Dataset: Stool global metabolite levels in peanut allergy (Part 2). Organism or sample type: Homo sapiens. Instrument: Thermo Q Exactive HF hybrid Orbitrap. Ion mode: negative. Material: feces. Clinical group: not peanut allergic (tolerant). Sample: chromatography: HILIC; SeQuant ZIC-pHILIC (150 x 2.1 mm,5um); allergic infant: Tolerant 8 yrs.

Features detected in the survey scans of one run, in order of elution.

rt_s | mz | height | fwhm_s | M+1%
848 | 101.060 | 2.2e5 | 424 | -
848 | 89.038 | 3.5e4 | 12 | -
850 | 89.008 | 4.1e4 | 22 | -
853 | 101.023 | 4.9e4 | 59 | -
854 | 94.963 | 3.6e4 | 20 | -
857 | 162.959 | 5.2e4 | 37 | -
858 | 203.103 | 6.3e4 | 16 | -
858 | 215.056 | 5.3e4 | 13 | -
858 | 105.935 | 4.1e4 | 26 | -
858 | 129.055 | 3.8e4 | 25 | -
858 | 94.963 | 3.8e4 | 13 | -
858 | 89.039 | 3.7e4 | 20 | -
860 | 117.019 | 3.7e4 | 20 | -
864 | 291.087 | 5.7e4 | 20 | 36
864 | 243.018 | 5.5e4 | 18 | 5
865 | 188.939 | 1.2e5 | 67 | -
866 | 122.024 | 4.5e4 | 15 | -
866 | 89.008 | 4.2e4 | 16 | -
868 | 154.014 | 1.6e5 | 11 | 4
868 | 583.182 | 5.7e4 | 21 | 46
868 | 105.935 | 3.8e4 | 8 | -
869 | 91.039 | 4.9e4 | 65 | -
870 | 317.147 | 2.2e5 | 14 | 11
870 | 93.000 | 4.5e4 | 18 | -
871 | 228.932 | 5.9e4 | 65 | -
873 | 166.054 | 9.6e4 | 53 | 4
874 | 156.943 | 2.1e5 | 78 | -
874 | 172.957 | 1.4e5 | 63 | -
874 | 146.965 | 9.8e4 | 36 | -
874 | 122.967 | 9.8e4 | 63 | -
875 | 288.131 | 5.9e4 | 14 | 10
875 | 105.935 | 4.1e4 | 18 | -
875 | 89.038 | 4.0e4 | 14 | -
876 | 117.018 | 3.5e4 | 8 | -
878 | 130.087 | 2.0e5 | 193 | -
878 | 189.088 | 7.4e4 | 14 | -
879 | 101.023 | 3.9e4 | 19 | -
880 | 89.008 | 4.3e4 | 8 | -
881 | 94.963 | 3.7e4 | 11 | -
884 | 203.056 | 1.1e5 | 17 | 8
885 | 133.014 | 4.4e4 | 30 | -
887 | 322.119 | 1.6e5 | 14 | 10
887 | 210.972 | 5.9e4 | 15 | -
888 | 110.969 | 3.9e4 | 14 | -
888 | 150.962 | 3.7e4 | 14 | -
888 | 288.950 | 3.6e4 | 19 | -
889 | 235.953 | 6.1e4 | 59 | -
890 | 359.125 | 3.9e4 | 16 | -
892 | 87.008 | 5.3e4 | 69 | -
892 | 89.039 | 4.6e4 | 33 | -
893 | 129.055 | 3.8e4 | 28 | -
893 | 93.000 | 3.7e4 | 19 | -
894 | 96.976 | 8.7e4 | 9 | -
895 | 192.910 | 5.0e4 | 20 | -
895 | 205.035 | 5.0e4 | 11 | -
895 | 219.051 | 4.5e4 | 16 | -
895 | 122.024 | 3.6e4 | 14 | -
897 | 232.046 | 4.0e4 | 10 | -
897 | 182.996 | 3.7e4 | 10 | -
898 | 98.955 | 2.1e5 | 12 | -
898 | 216.909 | 2.0e5 | 11 | -
898 | 238.891 | 6.1e4 | 14 | -
898 | 180.942 | 4.6e4 | 16 | -
898 | 336.859 | 3.6e4 | 12 | -
899 | 156.942 | 1.2e5 | 5 | -
899 | 152.917 | 1.0e5 | 12 | -
899 | 260.873 | 4.1e4 | 15 | -
899 | 174.937 | 3.6e4 | 6 | -
900 | 158.934 | 1.3e5 | 20 | -
900 | 168.963 | 1.3e5 | 10 | -
900 | 174.985 | 3.7e4 | 15 | -
900 | 221.030 | 3.6e4 | 10 | -
902 | 101.023 | 4.3e4 | 30 | -
903 | 166.054 | 6.3e4 | 7 | -
903 | 96.976 | 4.0e4 | 9 | -
904 | 173.009 | 5.0e4 | 12 | -
904 | 105.935 | 4.2e4 | 13 | -
905 | 235.953 | 8.1e4 | 131 | -
905 | 224.906 | 5.8e4 | 24 | -
905 | 145.050 | 3.7e4 | 46 | -
906 | 90.027 | 6.6e4 | 93 | -
906 | 122.024 | 3.6e4 | 12 | -
909 | 111.019 | 3.6e4 | 35 | -
913 | 101.023 | 4.8e4 | 37 | -
913 | 89.039 | 4.7e4 | 9 | -
914 | 175.067 | 7.5e4 | 15 | -
914 | 351.057 | 5.3e4 | 19 | 16
914 | 128.035 | 3.6e4 | 27 | -
916 | 174.982 | 1.1e5 | 10 | 7
916 | 89.008 | 4.7e4 | 35 | -
916 | 129.055 | 4.0e4 | 13 | -
916 | 199.170 | 3.9e4 | 39 | -
916 | 117.018 | 3.8e4 | 18 | -
919 | 131.034 | 5.0e4 | 10 | -
920 | 87.008 | 8.9e4 | 27 | -
920 | 197.006 | 6.4e4 | 13 | -
922 | 166.054 | 9.8e4 | 60 | -
922 | 94.963 | 4.4e4 | 10 | -
922 | 123.901 | 3.6e4 | 8 | -
922 | 129.091 | 3.5e4 | 15 | -
